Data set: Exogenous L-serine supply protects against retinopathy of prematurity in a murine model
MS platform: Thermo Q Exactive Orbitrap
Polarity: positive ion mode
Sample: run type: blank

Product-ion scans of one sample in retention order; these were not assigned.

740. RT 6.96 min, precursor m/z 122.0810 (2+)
(56.0503,100);(104.0707,75);(78.3687,67);(61.6276,60);(62.2814,59)
(64.5174,52);(84.7718,52);(88.4694,50);(60.5763,47);(57.0342,47)

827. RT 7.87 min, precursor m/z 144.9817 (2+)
(62.9297,100);(121.9663,81);(59.1773,12);(58.9266,12);(61.2302,12)
(88.4707,12);(78.3665,11);(69.8759,11);(69.9032,10);(144.9818,9)

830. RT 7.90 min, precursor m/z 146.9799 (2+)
(123.9646,100);(64.9280,97);(69.0342,82);(61.8934,37);(78.3681,36)
(61.4938,34);(60.9663,33);(88.4728,30);(165.0209,30);(115.5536,29)

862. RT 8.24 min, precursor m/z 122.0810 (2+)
(56.0502,100);(84.7695,87);(61.4934,85);(104.0708,78);(88.4729,75)
(61.6274,74);(62.2802,73);(69.9034,67);(60.7059,66);(78.4008,63)

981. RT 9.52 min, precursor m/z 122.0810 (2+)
(56.0502,100);(84.7700,74);(62.2808,73);(78.3680,69);(69.9024,57)
(115.5518,52);(100.6593,51);(134.0115,51);(58.0654,51);(63.2554,49)

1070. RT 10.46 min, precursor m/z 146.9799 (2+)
(64.9279,100);(123.9645,95);(69.0342,54);(63.1166,33);(134.0155,29)
(88.4700,27);(62.1608,27);(93.8965,22);(60.4463,22);(64.8040,22)

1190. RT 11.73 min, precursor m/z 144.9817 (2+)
(62.9297,100);(121.9664,78);(78.3676,17);(60.7066,16);(62.2808,15)
(78.3720,15);(59.1765,15);(63.3925,14);(62.2977,14);(62.7386,13)

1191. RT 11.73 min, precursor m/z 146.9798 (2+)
(123.9642,100);(64.9279,100);(69.0340,59);(62.2814,44);(78.3691,44)
(100.6638,37);(63.8107,32);(84.7692,31);(157.2819,29);(59.3017,29)

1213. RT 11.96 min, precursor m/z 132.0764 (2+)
(90.0555,100);(132.0768,39);(87.0557,6);(58.0661,4);(78.3666,4)
(61.7612,4);(62.2816,4);(69.9011,3);(134.0093,3);(115.5490,3)

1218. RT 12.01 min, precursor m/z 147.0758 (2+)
(84.0447,100);(64.9279,51);(84.7718,46);(123.9644,43);(69.0341,41)
(78.3709,40);(130.0495,33);(64.5172,31);(62.2817,31);(61.6275,27)

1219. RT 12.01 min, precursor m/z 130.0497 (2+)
(84.0449,100);(56.0501,12);(130.0499,11);(85.0291,6);(62.2819,3)
(62.1620,3);(78.3687,3);(84.7729,3);(62.7383,3);(61.8945,3)

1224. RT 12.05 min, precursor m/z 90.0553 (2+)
(84.7740,100);(69.9016,81);(61.2308,79);(88.4730,76);(60.5776,76)
(78.3707,76);(62.1610,72);(90.0556,71);(60.4486,69);(78.3664,66)

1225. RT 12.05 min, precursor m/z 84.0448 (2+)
(84.0450,100);(56.0502,87);(88.4729,8);(78.3681,7);(58.3099,7)
(63.1161,5);(61.7600,5);(61.6279,5);(102.0633,5);(78.3391,5)

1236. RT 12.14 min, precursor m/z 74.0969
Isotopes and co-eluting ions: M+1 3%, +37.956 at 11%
(74.0970,100);(60.8376,10);(63.1163,7);(69.9017,7);(59.0506,7)
(63.5316,7);(62.2970,7);(64.8016,6);(69.9058,6);(62.2805,6)

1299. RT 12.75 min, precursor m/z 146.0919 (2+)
(87.0445,100);(146.0922,76);(86.0605,68);(78.3685,40);(62.1633,35)
(62.2788,34);(60.3185,28);(63.6711,27);(149.5829,26);(69.9021,25)

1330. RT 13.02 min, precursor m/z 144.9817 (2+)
(62.9296,100);(121.9665,97);(62.9791,20);(134.0177,19);(78.3711,19)
(69.9030,17);(62.2796,17);(87.7169,16);(69.8785,16);(62.1602,15)

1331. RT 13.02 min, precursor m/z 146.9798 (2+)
(64.9279,100);(69.0340,72);(123.9643,67);(69.9026,41);(84.7709,39)
(100.6628,35);(62.2820,30);(78.3678,30);(62.4327,27);(78.3722,27)

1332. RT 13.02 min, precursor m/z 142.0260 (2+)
(78.3696,100);(88.4734,99);(59.0524,76);(66.5593,74);(157.2862,67)
(88.4679,66);(62.2813,66);(64.9473,64);(84.7675,64);(116.1164,64)

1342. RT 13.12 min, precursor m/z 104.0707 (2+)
(87.0446,100);(69.0342,53);(86.0607,23);(62.9296,14);(69.9033,7)
(61.3626,7);(78.3703,7);(89.0875,6);(61.4943,6);(60.0815,6)

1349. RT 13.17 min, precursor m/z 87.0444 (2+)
(87.0445,100);(70.0376,21);(78.3680,6);(84.7695,6);(82.1298,5)
(63.8097,5);(56.0536,4);(62.5673,4);(100.6577,4);(62.2989,4)

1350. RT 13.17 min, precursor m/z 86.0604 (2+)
(69.0341,100);(86.0605,28);(68.0502,7);(58.0657,3);(69.9033,2)

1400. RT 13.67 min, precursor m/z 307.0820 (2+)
(212.3215,100);(212.2969,51);(84.0451,47);(69.9032,38);(78.3665,33)
(88.4703,31);(61.4943,31);(62.2798,29);(575.2573,28);(57.8239,27)

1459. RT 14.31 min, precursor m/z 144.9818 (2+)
(121.9664,100);(62.9297,99);(60.9670,22);(134.0177,21);(84.7675,21)
(62.7376,17);(78.3722,16);(61.8937,16);(78.3676,16);(62.2785,15)

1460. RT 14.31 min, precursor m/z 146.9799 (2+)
(123.9643,100);(64.9278,74);(69.0341,49);(165.0207,49);(78.3673,37)
(62.5685,37);(115.5571,36);(62.7183,34);(62.1600,34);(80.9167,32)

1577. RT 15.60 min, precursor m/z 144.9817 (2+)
(62.9297,100);(121.9663,94);(78.3676,22);(62.7388,20);(69.9027,18)
(62.2791,17);(134.0167,16);(84.7700,15);(88.4698,15);(55.9377,15)

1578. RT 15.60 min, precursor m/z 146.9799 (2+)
(123.9642,100);(64.9279,68);(69.0342,48);(100.6609,45);(88.4727,43)
(62.2794,40);(61.2288,36);(78.3712,35);(115.5512,33);(62.9785,31)

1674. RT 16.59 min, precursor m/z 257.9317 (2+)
(213.2310,100);(62.2787,33);(64.2319,29);(78.3685,26);(69.9032,26)
(88.4706,24);(63.2534,22);(84.7700,22);(62.2975,21);(59.8070,19)

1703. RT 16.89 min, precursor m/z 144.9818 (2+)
(62.9297,100);(121.9663,90);(78.3698,20);(84.7690,18);(62.1628,17)
(88.4690,16);(100.6612,15);(62.7395,15);(157.2849,14);(65.2371,14)

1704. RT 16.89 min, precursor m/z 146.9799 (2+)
(64.9278,100);(123.9642,94);(69.0340,67);(78.3687,48);(69.9033,40)
(84.7685,37);(61.4947,36);(62.7388,34);(65.0910,34);(62.2777,33)

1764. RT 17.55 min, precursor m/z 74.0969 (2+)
(74.0970,100);(78.3680,7);(61.2290,5);(88.4699,5);(63.1167,5)
(69.9029,4);(60.4461,4);(63.8113,4);(62.2804,3);(62.7151,3)

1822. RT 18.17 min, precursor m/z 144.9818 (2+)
(121.9663,100);(62.9296,81);(78.3693,24);(61.2311,19);(134.0117,17)
(88.4712,16);(62.7146,15);(69.9001,15);(84.7662,15);(61.8938,14)

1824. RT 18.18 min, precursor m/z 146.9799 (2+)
(64.9279,100);(123.9641,69);(69.0340,68);(78.3703,63);(69.9026,42)
(84.7699,38);(87.2683,36);(157.2822,36);(62.7040,33);(63.1156,33)

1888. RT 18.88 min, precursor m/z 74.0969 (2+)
(74.0970,100);(62.2779,6);(69.9024,5);(61.6260,5);(84.7677,5)
(88.4690,5);(60.8361,4);(78.3696,4);(62.4335,4);(77.1258,3)

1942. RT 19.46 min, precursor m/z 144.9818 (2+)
(121.9663,100);(62.9298,99);(62.2783,20);(63.3916,19);(63.2535,18)
(64.6591,18);(100.6612,18);(61.0995,17);(64.5182,16);(78.3731,16)

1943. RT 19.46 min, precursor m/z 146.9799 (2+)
(123.9644,100);(64.9279,93);(84.7671,48);(69.0341,44);(134.0138,39)
(88.4718,36);(64.0912,32);(78.3704,32);(83.7925,31);(62.1629,31)

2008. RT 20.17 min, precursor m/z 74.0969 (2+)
(74.0970,100);(69.9020,4);(84.7621,4);(78.3691,3);(57.8237,3)
(70.2902,3);(69.8769,3);(62.2756,3);(64.0907,3);(88.4728,3)

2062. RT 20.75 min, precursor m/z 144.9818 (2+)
(62.9296,100);(121.9662,92);(115.5536,25);(69.9013,23);(84.7651,20)
(65.5243,20);(62.7368,20);(78.3672,19);(88.4703,18);(61.7605,18)

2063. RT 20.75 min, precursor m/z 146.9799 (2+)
(64.9279,100);(123.9640,90);(69.0341,64);(134.0129,61);(84.7648,56)
(78.3669,55);(62.2774,52);(63.1176,48);(64.8035,42);(60.4466,40)

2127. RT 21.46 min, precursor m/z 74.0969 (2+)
(74.0970,100);(62.2776,4);(59.4286,4);(78.3693,3);(60.8384,3)
(69.9019,3);(86.8207,3);(63.1156,3);(61.8942,3);(84.7671,3)

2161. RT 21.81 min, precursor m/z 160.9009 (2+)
(160.9011,100);(61.4947,52);(78.3712,48);(134.0169,46);(61.6259,44)
(84.7657,43);(157.2859,38);(69.9044,37);(61.9612,36);(58.3095,36)

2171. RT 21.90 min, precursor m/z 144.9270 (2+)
(62.9297,100);(121.9661,75);(88.4714,23);(62.1620,17);(69.9026,17)
(62.2781,16);(61.3617,16);(78.3707,16);(60.9663,14);(115.5542,14)

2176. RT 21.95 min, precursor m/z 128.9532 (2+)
(128.9534,100);(62.9825,56);(84.7655,15);(88.4695,14);(62.2765,12)
(78.3679,12);(100.6579,12);(59.3026,11);(62.1635,11);(91.6855,11)

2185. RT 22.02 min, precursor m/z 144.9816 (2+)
(121.9660,100);(62.9296,98);(63.2546,29);(78.3717,23);(84.7651,20)
(88.4740,20);(64.9465,20);(69.9062,20);(100.6627,19);(62.2782,18)

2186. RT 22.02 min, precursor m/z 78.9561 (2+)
(62.5689,100);(84.7659,77);(63.8117,72);(62.2761,71);(88.4729,63)
(57.2239,61);(92.4151,59);(62.9787,54);(62.7390,53);(82.7451,51)

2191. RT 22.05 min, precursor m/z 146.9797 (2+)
(64.9279,100);(123.9642,84);(62.2789,67);(84.7668,61);(78.3676,60)
(134.0143,50);(62.9782,47);(88.4676,47);(100.6594,47);(61.6263,44)

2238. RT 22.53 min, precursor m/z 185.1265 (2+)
(75.0761,100);(64.0506,51);(185.1269,46);(122.0845,23);(78.3677,13)
(167.1045,12);(138.1055,11);(60.7066,11);(69.9032,10);(59.0515,10)

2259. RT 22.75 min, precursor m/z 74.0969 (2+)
(74.0970,100);(62.8427,5);(88.4702,5);(62.2970,5);(62.2760,5)
(61.4936,5);(61.2300,5);(84.7616,4);(88.8580,4);(61.7599,4)

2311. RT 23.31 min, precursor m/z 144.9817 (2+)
(62.9296,100);(121.9665,94);(84.7630,30);(100.6604,23);(78.3670,22)
(62.5690,21);(61.2285,21);(62.2980,20);(62.8415,19);(61.2316,19)

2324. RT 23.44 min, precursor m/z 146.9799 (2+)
(69.0341,100);(64.9278,100);(123.9641,83);(91.6862,60);(62.2767,58)
(61.2296,57);(58.1884,55);(61.4934,54);(69.8753,53);(84.7658,53)

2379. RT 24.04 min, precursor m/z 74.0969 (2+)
(74.0970,100);(78.3688,4);(84.7617,4);(62.2741,3);(62.2972,3)
(69.9039,3);(61.8920,3);(77.0598,3);(88.4699,3);(84.6385,2)

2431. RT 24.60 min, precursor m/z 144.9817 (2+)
(62.9296,100);(121.9663,84);(62.2738,25);(100.6598,24);(69.9022,22)
(84.7633,21);(78.3670,20);(134.0182,20);(63.2531,18);(57.2238,18)

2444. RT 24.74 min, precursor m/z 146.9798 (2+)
(123.9649,100);(69.0341,86);(64.9279,80);(84.7603,66);(69.9038,66)
(62.2747,59);(62.1618,57);(78.3675,53);(100.6598,50);(62.1541,45)

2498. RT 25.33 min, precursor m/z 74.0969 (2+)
(74.0970,100);(84.7617,4);(78.3701,3);(69.9041,3);(88.4728,3)
(62.7178,3);(60.0605,3);(65.5241,3);(59.0510,2);(62.2732,2)

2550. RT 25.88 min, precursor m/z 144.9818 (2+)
(121.9667,100);(62.9297,92);(62.2748,30);(78.3669,29);(62.1548,29)
(100.6589,27);(88.4691,27);(62.2974,27);(84.7612,26);(134.0122,26)

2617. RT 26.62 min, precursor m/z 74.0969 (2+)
(74.0970,100);(78.3676,4);(84.7605,4);(61.2309,3);(78.3365,3)
(64.0915,3);(62.2721,3);(69.9028,3);(62.7389,3);(63.8116,2)

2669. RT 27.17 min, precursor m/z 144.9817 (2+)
(121.9662,100);(62.9297,88);(78.3669,39);(84.7615,39);(60.4479,34)
(157.2776,27);(63.1168,23);(55.5950,22);(57.5220,22);(62.1625,22)

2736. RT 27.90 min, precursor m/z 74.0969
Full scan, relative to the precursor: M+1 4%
(74.0970,100);(61.4936,4);(69.9017,3);(62.2740,3);(64.0912,3)
(61.2305,3);(58.6792,3);(58.8033,2);(69.9290,2);(69.9665,2)

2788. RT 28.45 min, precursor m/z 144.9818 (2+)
(62.9297,100);(121.9663,81);(134.0088,39);(100.6600,36);(115.5509,32)
(63.1155,32);(62.9781,32);(62.2731,30);(69.9006,28);(78.3651,27)

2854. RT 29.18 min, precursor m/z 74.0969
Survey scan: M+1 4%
(74.0970,100);(62.2725,3);(59.4270,3);(60.4468,3);(60.8365,2)
(63.5318,2);(62.2692,2);(69.9001,2);(66.7071,2);(57.5834,2)

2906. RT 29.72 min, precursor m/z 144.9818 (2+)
(62.9296,100);(121.9658,63);(63.5311,35);(61.4941,34);(78.3689,33)
(69.9016,32);(62.1510,28);(84.7600,26);(62.2730,25);(100.6583,24)
